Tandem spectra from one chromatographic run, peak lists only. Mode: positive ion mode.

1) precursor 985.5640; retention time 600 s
strong (>30%): 985.552
weak (<5%): 372.143 439.165 513.308 526.300 585.373 604.314 610.189 612.029 615.127 620.865 630.128 655.217 669.292 672.303 680.031 713.205 747.950 814.878 844.936 846.404 854.067 864.228 871.413 904.001 904.255 906.640 942.400 950.361 968.362 978.121

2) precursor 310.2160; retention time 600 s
strong (>30%): 112.082 145.109 265.109 279.106 279.117 294.156 294.164 295.340
medium (5-30%): 71.016 98.104 118.084 123.083 131.070 131.088 137.059 137.136 141.065 143.017 149.018 156.134 159.087 164.156 167.089 184.040 189.096 191.147 194.091 225.912 235.082 253.095 253.178 262.719 267.145 270.033 279.130 293.209

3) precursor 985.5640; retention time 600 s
strong (>30%): 985.550
weak (<5%): 60.890 271.113 273.133 387.239 582.544 616.540 636.826 637.325 652.785 656.322 686.933 708.846 778.423 812.309 814.423 823.409 830.352 833.850 868.390 871.761 886.590 920.255 940.792 945.962 959.522

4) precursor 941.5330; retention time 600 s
strong (>30%): 941.526
medium (5-30%): 371.167 488.329 874.545 878.412 895.257 895.535 934.035
weak (<5%): 271.119 318.168 355.134 374.121 394.225 506.507 570.295 620.455 659.210 689.405 720.326 720.932 736.149 780.329 799.332 799.814 800.522 826.571 840.609 846.259 854.309 876.015 880.922 881.394 900.405 901.246 911.469 929.259

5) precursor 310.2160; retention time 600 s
strong (>30%): 279.113 294.140 294.151
medium (5-30%): 77.040 81.031 83.086 93.070 110.032 112.110 113.016 123.113 126.133 133.096 137.065 137.097 137.126 151.150 179.144 185.115 186.134 188.151 195.092 199.136 200.141 236.078 251.087 252.184 255.149 260.259 265.116 266.112 267.207 279.127 310.219

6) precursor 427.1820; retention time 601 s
strong (>30%): 115.077 123.041 135.082 142.157 153.091 159.087 170.976 198.091 225.105 278.055 294.210 300.206 324.326 325.344 386.230 387.135
medium (5-30%): 87.041 105.067 131.082 142.121 147.080 172.079 177.163 179.117 210.079 210.088 211.110 253.189 259.116 287.091 305.223 328.255 367.359 380.225 399.176 409.332

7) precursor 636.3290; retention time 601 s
strong (>30%): 82.028 89.060 132.900 135.124 147.104 182.121 269.155 322.829 344.156 346.148 371.160 400.701 470.269 478.384 483.721 495.296 496.059 519.394 520.813 521.230 526.902 526.917 530.924 534.178 537.070 538.281 549.154 552.329 569.305 595.347 619.533 622.933 624.351

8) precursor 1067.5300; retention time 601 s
strong (>30%): 719.327 719.352 721.338 921.515
medium (5-30%): 279.184 297.200 568.411 643.798 651.504 658.362 678.311 684.340 703.704 718.842 720.327 724.916 733.362 740.129 741.455 742.373 918.464 925.330 925.830 951.489 990.490 994.923 1006.285 1008.286 1009.496 1012.510 1056.545

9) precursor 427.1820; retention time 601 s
strong (>30%): 83.083 87.053 94.037 119.087 122.097 133.064 135.085 144.076 146.100 159.076 159.088 159.116 161.106 189.162 210.083 213.165 217.163 219.109 233.171 256.208 273.138 276.109 294.056 298.141 329.176 341.153 346.316 371.161 372.184 386.153 386.202 386.302 387.109 387.253 387.301 410.288

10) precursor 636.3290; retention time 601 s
strong (>30%): 81.958 131.076 219.138 243.157 300.184 332.150 394.765 405.203 471.288 559.111 569.219
medium (5-30%): 78.045 102.067 156.111 194.153 236.929 259.084 269.067 272.134 289.182 313.138 337.277 354.184 357.243 371.155 387.129 419.221 467.156 490.288 504.820 510.310 512.208 530.381 533.091 610.742 615.851

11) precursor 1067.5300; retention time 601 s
strong (>30%): 1067.536
medium (5-30%): 241.134 277.218 355.251 658.165 719.322 719.344 720.337 758.223 942.501 959.215 972.212 986.494
weak (<5%): 325.163 612.752 647.371 696.334 720.462 721.347 725.874 730.345 742.862 743.184 755.573 777.296 858.780 875.262 904.965 926.527 946.118 962.045 986.549 986.980 1020.580 1038.876

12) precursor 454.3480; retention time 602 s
strong (>30%): 372.167 373.157
medium (5-30%): 89.059 89.066 133.087 371.151 371.167 373.178
weak (<5%): 136.922 254.208 317.182

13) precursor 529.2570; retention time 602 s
strong (>30%): 365.146
medium (5-30%): 210.084 366.144 366.158 406.178
weak (<5%): 206.063 210.093 383.158

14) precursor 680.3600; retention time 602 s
strong (>30%): 133.084 145.060 175.090 184.077 199.040 209.123 279.212 327.288 369.138 371.152 375.204 394.158 402.751 403.284 426.281 461.090 494.317 496.766 510.275 528.427 540.767 540.783 560.216 588.250 591.291 603.208 603.442 605.117 619.365 621.154 624.397 631.842 638.286 661.360 664.346 666.984

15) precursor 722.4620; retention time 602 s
strong (>30%): 105.077 131.112 155.068 166.086 277.995 295.188 306.125 322.170 330.177 342.192 359.249 364.106 371.159 371.171 396.176 402.206 433.258 437.245 481.211 521.205 555.385 574.653 581.520 589.347 624.388 642.061 654.298 661.884 664.432 674.371 679.221 692.517 698.316

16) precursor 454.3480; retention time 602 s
strong (>30%): 372.168
medium (5-30%): 89.058 89.063 133.086 371.161 373.158 373.185
weak (<5%): 97.103 123.051 133.095 177.111 333.144 371.190 373.134 374.102

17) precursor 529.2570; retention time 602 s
strong (>30%): 365.145
medium (5-30%): 315.160 366.141 406.177
weak (<5%): 138.073 210.085 366.154 406.198

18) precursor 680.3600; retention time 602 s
strong (>30%): 89.066 108.918 138.101 201.024 251.159 265.192 266.138 282.843 283.022 353.173 374.204 404.292 449.245 455.256 495.248 519.251 521.646 537.346 555.365 577.750 585.449 593.864 598.237 599.298 606.228 617.999 618.378 621.366 622.341 634.334 634.386 640.394 663.312 663.410 671.391

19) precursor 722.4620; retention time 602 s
strong (>30%): 217.115 225.131 252.177 371.170 398.271 550.294 624.337 688.497 701.738
medium (5-30%): 133.090 150.911 151.111 236.097 288.151 323.251 337.219 357.801 373.225 375.161 480.288 492.469 499.215 500.238 513.247 601.291 603.181 613.370 625.214 634.258 640.356 704.432 720.457

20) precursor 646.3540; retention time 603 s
strong (>30%): 505.341 505.361 603.326
medium (5-30%): 164.010 394.777 506.352 523.358 604.336 639.058
weak (<5%): 354.175 372.177 483.373 629.443

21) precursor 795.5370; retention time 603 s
strong (>30%): 795.540
medium (5-30%): 713.317
weak (<5%): 255.151 383.149 387.159 444.214 511.025 518.406 560.526 681.281 713.340 714.318 714.335 755.228 768.805 777.581

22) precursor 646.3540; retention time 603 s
strong (>30%): 505.342 505.361 603.326
medium (5-30%): 153.065 506.352 523.358 569.306 604.328 604.352 628.284
weak (<5%): 120.966 174.039 230.126 267.131 347.078 357.237 459.064 484.325 484.886 524.359 537.245 546.286 561.805 587.338 587.369 605.255 629.327

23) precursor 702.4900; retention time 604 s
strong (>30%): 227.200
medium (5-30%): 133.087 133.093 685.368 702.485
weak (<5%): 175.095 220.149 221.138 228.201 271.237 359.277 536.260 538.325

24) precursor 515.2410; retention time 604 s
strong (>30%): 110.068 149.108 193.087 247.200 256.214 318.234 371.199 373.172 375.249 388.725 394.138 433.134 434.137
medium (5-30%): 147.107 201.171 237.103 263.924 264.108 269.180 275.229 315.131 317.105 326.099 346.177 350.134 371.162 375.195 375.208 402.130 420.902 434.247 474.135 481.326 484.558 492.386 496.383

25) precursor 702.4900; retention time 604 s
strong (>30%): 227.199
medium (5-30%): 120.083 135.090 177.110 189.094 207.103 228.204 239.151 310.140 331.151 344.184 356.142 387.134 423.174 430.229 452.283 465.287 501.076 502.661 504.303 516.152 558.664 561.139 578.945 608.017 620.413 621.410 656.270 661.350 661.375 671.439 686.505 690.822
weak (<5%): 133.088 232.133 604.053

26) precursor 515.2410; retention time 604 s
strong (>30%): 85.063 122.067 166.060 175.104 207.165 241.157 249.108 295.168 343.226 433.134 449.238 455.241 469.226 501.242
medium (5-30%): 83.088 114.058 131.061 131.073 163.076 224.125 239.080 273.253 281.317 332.270 344.300 362.861 371.167 416.290 434.153 434.223 460.271 472.354 485.895 498.109 498.385

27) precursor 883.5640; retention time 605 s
strong (>30%): 883.562
weak (<5%): 222.882 261.233 497.220 498.263 535.338 537.200 551.173 557.085 584.713 588.285 626.367 631.357 643.467 666.919 701.391 711.913 728.429 734.813 755.445 761.931 762.960 795.459 802.702 810.332 813.485 816.415 840.497 842.273 843.299 844.407 846.917 849.529 867.962 872.485 874.449

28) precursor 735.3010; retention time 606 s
strong (>30%): 387.130 387.147
medium (5-30%): 133.086 228.223 239.030 368.204 370.142 371.158 386.876 388.132 388.159 389.159 392.039 397.393 422.179 433.156 435.277 443.156 446.286 450.190 454.209 482.700 499.749 518.632 578.168 602.938 609.273 611.945 649.248 649.279 657.267 672.855 681.718 694.797 695.425 722.362

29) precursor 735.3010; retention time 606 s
strong (>30%): 387.127 387.140 735.311
medium (5-30%): 371.163 388.129 455.248 480.124 654.955
weak (<5%): 101.062 166.130 247.004 271.166 306.700 371.106 388.236 399.239 407.192 415.150 421.243 424.273 438.183 439.236 458.144 527.296 534.302 538.231 551.446 558.347 606.466 608.389 635.009 644.220 653.940 689.196 695.239 727.913

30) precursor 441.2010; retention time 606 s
strong (>30%): 71.089 84.014 168.116 169.097 171.076 175.111 185.105 201.102 211.108 219.125 220.132 245.132 255.157 261.167 271.130 296.140 303.178 304.177 308.149 318.164 324.266 335.160 360.153 401.184 405.306
medium (5-30%): 59.046 120.068 135.083 143.078 152.058 183.116 248.116 285.144 307.151 349.168 401.166

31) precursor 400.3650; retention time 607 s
strong (>30%): 318.316
medium (5-30%): 319.313 319.324 400.364
weak (<5%): 154.060 177.091 209.063 210.140 271.135

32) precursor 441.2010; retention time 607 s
strong (>30%): 100.109 135.079 137.098 139.069 139.107 172.093 186.135 187.147 189.095 193.136 197.130 200.117 211.081 215.039 221.046 243.188 244.136 244.169 246.135 248.149 261.160 270.148 275.106 275.140 291.168 292.170 303.177 318.241 321.188 324.151 327.178 335.161 353.245 367.244 370.768 373.147

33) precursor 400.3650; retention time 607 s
strong (>30%): 318.311 318.325 319.329
medium (5-30%): 137.093 140.048 141.071 142.027 151.080 157.110 175.093 190.126 193.121 202.167 203.017 217.200 222.088 224.847 227.182 232.206 236.147 262.147 267.060 292.270 306.177 318.374 319.309 324.147 328.207 358.178 358.253 360.282 361.196 382.274 383.296
weak (<5%): 81.066 125.019

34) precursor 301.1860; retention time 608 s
strong (>30%): 133.101
medium (5-30%): 109.103 117.073 131.087 131.095 134.105 143.084 145.108 147.116 157.102 173.128 173.137
weak (<5%): 105.071 121.103 129.069 145.101 159.116 185.129 185.137

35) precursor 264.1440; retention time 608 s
strong (>30%): 221.122
medium (5-30%): 106.074 107.086 110.973 149.027 160.953 165.068 177.017 182.120 193.104 194.095 194.119 195.111 205.101 207.124 208.108 209.127 222.099 222.124 222.138 223.146 223.990 234.134 235.113 235.143 237.147 249.156 256.110 264.140
weak (<5%): 111.019 183.115 193.095 195.120 207.099 208.130 236.144

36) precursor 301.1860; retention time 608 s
strong (>30%): 131.085 133.102
medium (5-30%): 105.070 109.100 109.107 117.071 119.084 134.101 159.117 173.133 185.133
weak (<5%): 95.085 115.060 117.080 121.099 131.096 134.109 147.124 157.110 199.147 301.190

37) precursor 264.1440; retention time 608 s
strong (>30%): 221.117 221.133
medium (5-30%): 77.040 83.052 95.047 103.029 117.052 119.086 121.045 123.027 149.035 149.098 178.067 196.970 205.098 206.100 206.111 207.057 207.123 208.111 208.177 220.108 221.105 222.118 222.130 234.132 235.103 235.133 235.148 236.148 238.773 248.153 249.063 249.127 249.153 250.161

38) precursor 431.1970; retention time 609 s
strong (>30%): 105.030 127.092 130.065 139.078 157.056 163.141 174.141 185.137 195.113 199.167 204.035 211.113 232.170 236.837 237.167 243.971 245.149 259.175 268.076 308.113 320.174 344.803 348.321 367.150 369.214 371.238 373.168 373.216 389.474 390.222 390.249 396.259 413.163 413.271

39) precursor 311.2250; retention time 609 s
strong (>30%): 91.061 105.079 109.100 113.024 122.105 126.041 133.066 148.085 159.118 159.124 160.004 170.098 175.102 199.115 205.195 214.166 215.138 222.120 225.072 226.079 226.109 229.066 229.125 233.069 237.066 241.188 251.102 254.189 255.196 265.099 266.101 269.126 294.140 294.159 295.153 311.221

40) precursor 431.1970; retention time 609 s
strong (>30%): 71.086 246.182 259.133 295.887 305.123 350.166 371.169
medium (5-30%): 149.141 165.091 197.123 199.040 202.103 203.143 226.020 231.136 232.171 233.161 235.139 240.233 247.130 249.052 314.199 319.169 349.247 367.215 369.289 372.264 373.222 375.230 386.100 386.307 390.264 413.311

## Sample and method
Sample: run type: blank
Study: CoverCrop RootExudates LCMS/MS DDA
